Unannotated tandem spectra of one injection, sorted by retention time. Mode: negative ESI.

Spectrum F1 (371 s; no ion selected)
301.2   5
326.9   4
358.8   10
378.7   3
387.7   6
398.9   4
405.4   4
418.7   3
439.5   2
470.6   4
480.4   8
492.1   3
667.4   100
777.8   3

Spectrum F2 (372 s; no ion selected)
313.3   9
323.6   7
339.8   3
342.8   3
359.3   8
378.1   4
403.3   10
412.8   3
419.2   22
447.8   3
497.3   4
503.2   3
521.5   10
533.7   6
587.0   3
667.8   100
762.8   3
778.7   3

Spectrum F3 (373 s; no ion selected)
313.1   9
322.8   4
339.2   16
359.0   32
368.6   10
381.9   6
410.0   3
442.9   12
465.0   3
560.7   3
586.0   9
667.8   100
788.9   7

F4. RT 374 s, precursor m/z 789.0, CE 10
316.9   27
348.9   31
419.1   34
437.2   36
441.0   32
457.0   25
476.9   34
500.9   49
504.9   27
506.9   27
521.0   29
524.9   34
545.0   34
564.9   29
604.9   30
620.9   30
622.9   32
628.9   27
668.9   28
702.4   27
768.8   32
788.9   100

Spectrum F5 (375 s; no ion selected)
301.7   3
313.4   5
324.7   9
343.1   10
357.4   6
377.5   3
388.0   5
392.0   3
398.9   4
404.9   10
433.2   3
453.0   3
458.9   4
480.8   5
485.3   6
494.2   8
511.8   6
541.4   12
667.6   100
718.0   4
742.0   7
764.0   3

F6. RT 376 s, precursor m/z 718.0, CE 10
351.0   78
352.9   41
358.0   43
383.9   37
426.0   92
473.9   90
483.0   37
483.9   37
502.9   37
513.9   67
534.0   94
549.9   37
551.9   37
578.0   49
598.0   53
612.0   55
617.9   59
638.0   53
657.8   88
677.9   45
717.9   100
718.2   80

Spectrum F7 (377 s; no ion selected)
313.5   4
322.2   2
343.2   8
359.0   7
378.0   3
380.0   3
398.9   2
405.1   12
443.5   5
456.9   3
471.8   3
486.4   5
667.5   100
779.5   8
804.7   7

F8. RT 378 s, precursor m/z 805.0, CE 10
341.0   59
357.0   39
433.0   38
480.9   41
483.0   69
510.9   39
517.0   57
521.0   39
540.9   47
557.0   45
579.0   49
584.9   51
596.9   40
620.9   45
639.0   71
660.9   54
724.9   51
744.9   63
764.9   48
784.9   49
804.9   100
805.3   40

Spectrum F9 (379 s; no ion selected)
301.3   4
314.1   7
362.9   4
379.2   10
397.3   17
404.9   3
418.8   3
427.4   3
469.5   4
538.7   5
667.8   100
736.0   3
778.8   2
831.0   2

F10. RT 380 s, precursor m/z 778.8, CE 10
255.2   42
414.9   55
448.9   44
495.0   40
509.0   56
511.0   43
514.9   69
520.9   41
521.9   44
534.9   57
554.9   63
572.9   41
574.9   45
598.9   43
614.9   45
634.9   45
659.0   51
678.9   70
698.9   71
718.9   43
758.9   78
778.9   100

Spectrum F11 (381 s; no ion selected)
304.0   4
314.3   2
320.8   4
339.9   6
357.7   8
379.9   7
386.3   3
463.1   4
478.4   3
667.7   100
686.0   4
744.9   2

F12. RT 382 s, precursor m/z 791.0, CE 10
347.0   27
365.4   27
407.0   31
442.9   27
466.9   61
476.0   34
489.0   27
498.9   44
526.9   37
533.0   30
535.0   51
543.0   34
544.9   53
566.9   37
584.8   33
586.9   36
666.9   39
706.9   38
710.9   35
750.9   93
770.8   54
790.9   100

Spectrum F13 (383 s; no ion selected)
301.6   4
339.2   6
358.9   2
362.5   4
383.3   3
398.7   4
426.9   5
464.2   6
473.8   9
479.9   4
485.2   8
597.0   3
667.6   100
687.1   3
694.0   2

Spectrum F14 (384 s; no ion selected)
317.0   4
358.9   2
368.0   2
390.0   6
432.0   2
442.1   2
493.2   6
508.1   3
513.1   4
521.5   8
531.8   3
538.3   3
667.7   100
806.9   2

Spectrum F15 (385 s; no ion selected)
313.9   6
322.9   9
342.5   2
359.0   3
362.2   3
377.4   4
425.4   3
436.8   4
447.5   3
515.0   3
532.2   10
667.7   100
950.0   2

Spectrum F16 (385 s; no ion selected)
313.7   5
358.9   9
386.1   4
427.8   3
479.4   3
557.4   2
667.7   100
694.0   3

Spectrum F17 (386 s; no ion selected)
313.4   5
343.1   3
358.9   7
379.1   2
463.1   3
600.0   3
667.7   100

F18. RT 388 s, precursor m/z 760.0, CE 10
391.2   31
407.9   26
409.2   37
415.9   27
478.0   24
515.9   24
524.2   44
536.0   29
559.5   31
560.0   29
561.6   36
579.9   26
600.0   29
611.9   25
640.0   29
673.4   28
679.8   26
699.9   57
719.9   30
739.9   32
759.9   100
760.3   68

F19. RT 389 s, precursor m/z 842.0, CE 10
156.1   14
172.1   100
173.1   25
255.3   67
256.2   48
337.3   25
355.0   14
379.2   16
450.0   14
461.0   14
550.1   16
556.1   11
591.8   12
638.0   14
640.0   13
668.4   30
678.0   24
696.8   11
697.9   14
761.8   16
821.8   14
841.9   12

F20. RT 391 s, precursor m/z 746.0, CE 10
282.3   18
362.1   16
364.0   17
370.0   16
416.1   18
428.9   20
500.0   20
501.9   19
520.2   30
542.0   18
561.9   27
566.0   24
567.2   18
582.0   21
606.0   20
626.0   30
645.9   26
665.9   16
705.9   44
725.9   42
745.9   37
746.2   100

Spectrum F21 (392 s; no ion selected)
667.7   100

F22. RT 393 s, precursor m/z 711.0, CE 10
303.2   25
321.0   22
410.9   22
428.9   24
430.0   26
443.0   30
463.1   27
466.9   43
486.9   57
502.9   23
507.0   43
522.9   23
526.9   46
531.0   25
547.0   49
566.9   58
590.9   24
610.9   22
630.9   32
670.9   38
690.9   31
710.9   100

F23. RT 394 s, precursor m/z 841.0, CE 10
156.1   12
172.1   100
173.1   7
255.2   46
333.1   9
383.0   7
391.0   7
407.0   7
437.0   7
467.0   12
551.0   8
553.0   7
576.9   11
592.9   8
613.0   10
616.9   8
667.4   47
668.4   12
676.9   7
694.9   7
820.9   8
840.9   12

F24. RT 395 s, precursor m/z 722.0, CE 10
303.2   31
308.0   27
315.0   25
355.9   65
364.0   31
378.0   31
416.0   24
422.0   29
424.9   49
435.9   27
473.9   24
497.9   39
512.0   55
516.0   67
537.9   29
557.9   29
609.8   35
634.0   22
657.9   24
701.9   51
721.9   63
722.2   100

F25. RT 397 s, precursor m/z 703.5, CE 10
255.2   18
279.3   13
297.2   43
297.8   4
312.3   10
333.0   6
367.0   8
391.1   10
411.1   5
435.0   5
441.0   7
445.2   8
446.4   8
447.2   19
453.0   5
473.2   6
511.9   9
519.0   5
522.9   6
623.9   5
703.4   100
703.9   11

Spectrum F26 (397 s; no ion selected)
667.7   100

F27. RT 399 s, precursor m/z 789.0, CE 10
394.9   59
419.1   61
420.2   50
425.0   55
449.0   55
456.9   66
463.0   52
469.0   53
474.9   50
476.9   50
479.0   67
522.9   52
525.0   59
580.9   47
585.0   53
588.8   50
604.9   70
642.9   70
648.9   77
768.9   97
788.8   100
789.3   64

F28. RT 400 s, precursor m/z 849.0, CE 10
325.1   41
377.0   62
425.0   42
484.9   68
488.9   61
510.9   46
525.0   42
537.0   49
564.9   54
580.9   46
582.9   55
584.9   80
600.9   42
604.9   55
644.9   46
646.8   42
664.9   48
668.9   45
788.9   63
828.9   59
848.8   100
849.2   63

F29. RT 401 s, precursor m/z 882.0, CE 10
177.6   26
214.1   100
255.2   80
299.2   17
306.9   21
312.3   30
333.0   41
340.1   17
366.0   23
370.0   30
415.2   36
418.0   20
419.2   17
520.1   21
542.0   26
596.9   26
637.9   24
650.0   21
661.9   29
781.9   40
881.9   24
882.3   97

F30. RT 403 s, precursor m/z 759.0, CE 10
299.0   36
303.1   49
381.0   34
389.0   39
407.0   41
445.1   34
450.9   36
477.0   49
479.0   41
489.0   52
490.9   100
494.1   52
550.9   43
562.9   89
575.1   39
598.9   34
618.9   46
638.9   72
678.9   38
698.9   39
739.0   82
758.9   85

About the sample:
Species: Mus musculus
Mass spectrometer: ABI Sciex 5500 QTrap
Study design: Lipidomics of mouse embryonic lenses at E18.5 comparing Gpx4 knockout with wild type to test how GPX4 loss affects phospholipids and oxidized phospholipids. Four pooled lens samples per genotype were each acquired with three scan types.
Time: embryonic day 18.5
Genotype: Gpx4 knockout
Material: embryonic eye lens
Method: precursor scan 255, negative mode, C18
Sample: chromatography: Reversed phase; Thermo Accucore C18 (100 x 4.6mm, 2um)
Title: Deficiency in glutathione peroxidase 4 (GPX4) results in abnormal lens development and newborn cataract
